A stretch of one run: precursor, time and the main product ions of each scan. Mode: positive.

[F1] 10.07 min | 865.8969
137.047	424
226.950	487
266.278	480
381.254	415
387.035	999
595.217	615
655.281	559
725.359	424
726.350	495
767.354	575

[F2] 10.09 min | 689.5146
579.297	344
580.298	201
587.260	265
598.253	624
599.256	369
601.278	999
602.281	892
603.286	476
614.242	284
657.270	248

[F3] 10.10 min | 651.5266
485.233	175
505.253	160
549.281	166
551.303	177
559.270	999
560.270	430
587.256	223
633.325	228
648.431	139
649.456	190

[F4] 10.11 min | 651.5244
473.233	225
503.247	194
549.284	171
559.271	999
560.273	336
561.275	376
579.298	246
587.262	313
633.311	566
634.308	329

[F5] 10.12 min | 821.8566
218.145	690
281.184	704
413.193	717
450.324	690
466.535	760
527.269	704
571.381	816
673.302	957
734.524	704
790.581	999

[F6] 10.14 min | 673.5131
407.269	799
417.230	814
419.169	785
441.308	785
475.301	999
599.265	828
670.443	928
670.492	828
670.537	828
671.467	799

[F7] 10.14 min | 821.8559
133.102	648
185.102	716
211.100	769
281.141	648
342.092	661
361.105	661
430.911	999
441.111	621
465.337	716
547.389	648

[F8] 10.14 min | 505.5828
157.100	504
175.113	443
257.136	434
341.066	486
352.688	495
434.197	443
437.227	590
439.146	504
467.347	999
468.352	504

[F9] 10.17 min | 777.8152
226.952	648
331.219	573
506.343	555
522.593	564
653.382	573
688.375	537
762.587	860
763.591	555
775.497	620
775.546	999

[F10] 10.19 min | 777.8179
191.084	557
200.137	469
226.948	946
236.158	557
324.287	672
474.377	592
480.172	530
524.354	893
525.369	513
762.587	999

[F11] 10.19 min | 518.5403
249.067	243
255.975	197
270.314	292
305.128	585
361.193	999
362.194	579
363.203	220
418.252	220
473.318	799
474.320	352

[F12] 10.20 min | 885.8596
158.963	53
413.268	356
414.269	65
494.562	364
495.298	999
495.570	71
496.305	210
496.572	52
497.309	84
724.531	48

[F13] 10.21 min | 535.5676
193.117	232
209.113	150
235.130	100
495.296	999
495.372	153
496.302	392
517.384	108
532.354	188
532.859	148
533.473	127

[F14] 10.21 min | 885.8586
226.949	150
362.925	85
413.264	538
414.270	87
494.565	999
495.296	823
495.565	455
496.301	340
496.575	135
724.528	97

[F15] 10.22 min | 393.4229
119.092	82
145.100	116
145.127	107
149.022	999
150.024	79
167.031	117
168.036	101
226.961	85
391.248	137
391.293	103

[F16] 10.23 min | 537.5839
107.087	291
355.277	285
360.317	291
453.786	405
495.294	594
496.295	576
513.558	325
534.489	297
535.340	457
535.395	999

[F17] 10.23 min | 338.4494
62.022	194
68.086	186
128.121	241
136.038	205
149.129	209
183.179	194
255.281	213
303.301	300
321.314	999
322.314	268

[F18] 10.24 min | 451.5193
197.116	454
200.004	740
214.140	545
366.809	636
382.831	480
413.263	584
414.277	610
425.515	493
449.215	999

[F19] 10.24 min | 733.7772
159.118	566
180.023	610
209.117	555
226.952	999
306.885	610
309.071	566
321.091	555
494.562	610
522.600	832
688.455	588

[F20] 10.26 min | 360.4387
158.963	610
159.129	294
190.092	367
226.950	999
328.262	272

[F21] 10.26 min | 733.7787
158.968	597
226.947	803
295.157	532
297.164	565
522.602	651
571.304	651
632.395	565
729.591	565
730.413	586
731.523	999

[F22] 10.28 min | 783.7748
226.952	425
301.088	999
373.112	635
377.260	322
415.159	353
497.307	516
569.330	891
583.346	385
597.364	398
639.407	322

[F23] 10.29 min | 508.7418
226.953	473
254.287	610
256.258	999
284.329	505
312.326	463
439.152	494
443.344	421
472.748	599
489.818	484
505.249	421

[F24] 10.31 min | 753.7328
109.062	554
158.959	597
159.116	575
213.023	695
226.947	837
574.532	575
709.403	554
710.394	597
712.386	641
751.470	999

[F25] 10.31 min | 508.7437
177.087	656
182.896	699
184.985	785
256.267	628
270.312	999
308.910	828
348.721	614
469.348	628
471.343	699
506.519	756

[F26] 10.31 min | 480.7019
107.965	777
161.105	809
167.178	824
220.898	761
223.140	824
230.068	840
288.920	824
313.276	777
401.290	999
475.530	729

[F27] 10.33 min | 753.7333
146.981	648
149.129	729
204.117	716
226.953	756
265.138	689
342.149	716
467.523	932
745.771	729
751.440	999
751.531	810

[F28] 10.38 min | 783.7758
313.276	56
425.174	67
497.309	186
569.333	64
653.394	66
681.419	999
682.420	395
683.425	111
765.507	66
781.522	59

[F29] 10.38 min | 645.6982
158.966	663
321.155	554
331.142	475
348.213	495
439.152	643
515.355	603
559.391	475
641.932	475
642.930	999
643.380	465

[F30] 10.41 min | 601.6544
147.117	796
243.184	999
257.908	762
292.303	779
301.140	762
303.125	864
350.184	846
365.378	846
571.347	830
598.386	779

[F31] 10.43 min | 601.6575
125.096	402
158.963	467
205.156	305
226.754	331
226.951	999
330.240	396
381.022	324
564.091	350
595.521	324
599.411	422

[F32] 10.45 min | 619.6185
135.043	187
307.150	999
311.289	249
312.705	205
313.277	227
363.177	183
549.437	187
615.365	263
616.455	179
617.428	520

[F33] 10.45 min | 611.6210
163.015	965
205.170	813
235.134	881
272.699	864
275.129	847
306.177	881
351.256	931
423.280	999
472.786	914
533.375	813

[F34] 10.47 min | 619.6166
118.127	952
146.114	702
239.243	765
281.931	812
307.156	937
362.936	718
459.870	749
521.098	999
617.428	921
617.512	796

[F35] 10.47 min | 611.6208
200.951	999
226.950	645
268.861	632
362.928	594
377.152	619
427.232	582
488.254	683
591.270	582
594.585	670
609.429	949

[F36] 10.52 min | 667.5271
362.931	378
430.908	394
465.227	471
549.281	747
550.294	357
593.274	999
594.279	780
607.294	333
608.296	755
664.484	597

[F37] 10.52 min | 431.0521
133.102	164
155.082	109
185.128	134
226.950	999
271.204	123
393.348	197
411.358	211
412.356	115
429.316	208
429.370	509

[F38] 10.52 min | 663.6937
466.228	309
480.242	297
503.245	258
521.297	313
575.390	309
593.278	999
594.271	385
607.294	341
608.326	285
661.459	642

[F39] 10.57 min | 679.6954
193.082	326
211.055	254
517.384	392
518.381	254
519.362	999
520.365	491
533.378	501
534.396	300
609.473	349
677.487	801

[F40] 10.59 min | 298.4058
119.102	459
119.972	571
184.868	560
184.889	642
207.990	530
220.933	510
247.240	999
252.878	826
267.050	479
286.880	479

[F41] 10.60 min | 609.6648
133.011	636
142.937	675
166.969	610
226.950	999
327.155	610
357.199	584
476.223	623
532.474	610
591.342	610
607.452	804

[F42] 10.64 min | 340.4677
147.058	415
206.054	485
206.966	366
297.811	465
299.186	435
301.141	376
303.304	425
338.110	415
338.345	999

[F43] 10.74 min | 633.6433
155.087	214
158.962	333
226.950	999
321.163	238
362.923	704
377.199	256
430.918	764
630.459	182
631.452	414
631.529	217

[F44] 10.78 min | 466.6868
226.954	526
247.099	494
271.310	483
350.010	494
400.913	591
424.110	472
429.305	505
464.200	516
464.293	999
464.766	537

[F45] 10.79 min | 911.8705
226.951	708
430.907	218
469.269	218
469.363	315
494.560	999
495.565	534
499.252	291
573.385	214
631.327	429
909.645	275

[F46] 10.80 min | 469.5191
184.987	62
200.916	68
242.280	74
263.868	55
428.279	58
466.316	79
466.535	999
466.828	109
467.326	95
467.537	777

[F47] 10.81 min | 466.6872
109.028	788
123.118	846
179.142	999
242.282	884
375.082	788
422.349	903
425.442	961
430.683	788
442.923	807
461.268	865

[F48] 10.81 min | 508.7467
158.964	35
371.167	56
433.272	42
441.300	51
449.818	37
469.365	999
470.368	370
493.892	39
506.342	42
506.428	41

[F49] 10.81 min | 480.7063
173.097	534
228.275	408
257.302	446
295.162	437
437.358	475
441.299	864
442.292	999
443.317	427
443.379	514
446.263	466

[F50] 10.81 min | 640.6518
184.895	480
251.125	480
315.246	480
469.358	778
543.383	480
571.519	528
621.517	634
637.339	500
637.424	999
638.505	826

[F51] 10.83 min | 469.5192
243.288	91
245.725	68
309.192	72
374.212	73
455.772	74
466.307	94
466.535	999
467.309	85
467.368	116
467.538	830

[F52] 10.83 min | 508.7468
123.120	41
157.113	39
270.315	44
281.132	43
307.229	39
374.909	49
469.364	999
470.366	449
471.369	102
474.816	46

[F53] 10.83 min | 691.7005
158.964	166
212.978	111
293.135	144
479.371	175
605.402	999
606.404	179
607.421	152
624.480	154
688.497	224
689.501	462

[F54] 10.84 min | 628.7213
155.092	313
236.149	717
285.239	392
287.143	343
312.296	442
400.300	313
418.315	687
419.318	999
446.346	711
495.552	368

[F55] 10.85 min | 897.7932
270.982	273
387.035	264
539.169	281
583.256	974
655.272	732
697.309	315
783.386	294
795.397	999
796.389	695
879.498	334

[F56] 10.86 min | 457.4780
144.978	500
228.080	488
273.001	546
319.000	569
375.256	500
412.313	500
419.313	488
454.299	592
455.293	999
455.303	964

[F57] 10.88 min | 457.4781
105.069	444
154.995	454
238.910	494
285.238	464
320.863	858
445.339	505
455.211	525
455.273	999
455.325	777
457.472	494

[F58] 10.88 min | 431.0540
62.937	130
158.962	221
226.950	999
226.990	102
227.950	98
250.879	112
362.922	203
411.505	107
427.275	100
429.182	100

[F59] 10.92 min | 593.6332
128.930	288
226.951	472
235.134	297
263.156	283
320.863	288
335.146	274
349.177	270
491.334	999
492.337	297
590.541	414

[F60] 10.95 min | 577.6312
340.137	327
359.221	301
441.350	276
488.885	308
500.329	320
505.305	276
516.369	301
536.573	320
574.384	377
575.410	999

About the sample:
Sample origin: Cyanobacteria
Acquired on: maXis
Preparation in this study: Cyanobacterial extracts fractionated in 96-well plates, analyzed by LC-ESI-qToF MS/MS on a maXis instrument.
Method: LC-ESI-qToF MS/MS, maXis
Study: Cyanobacteria
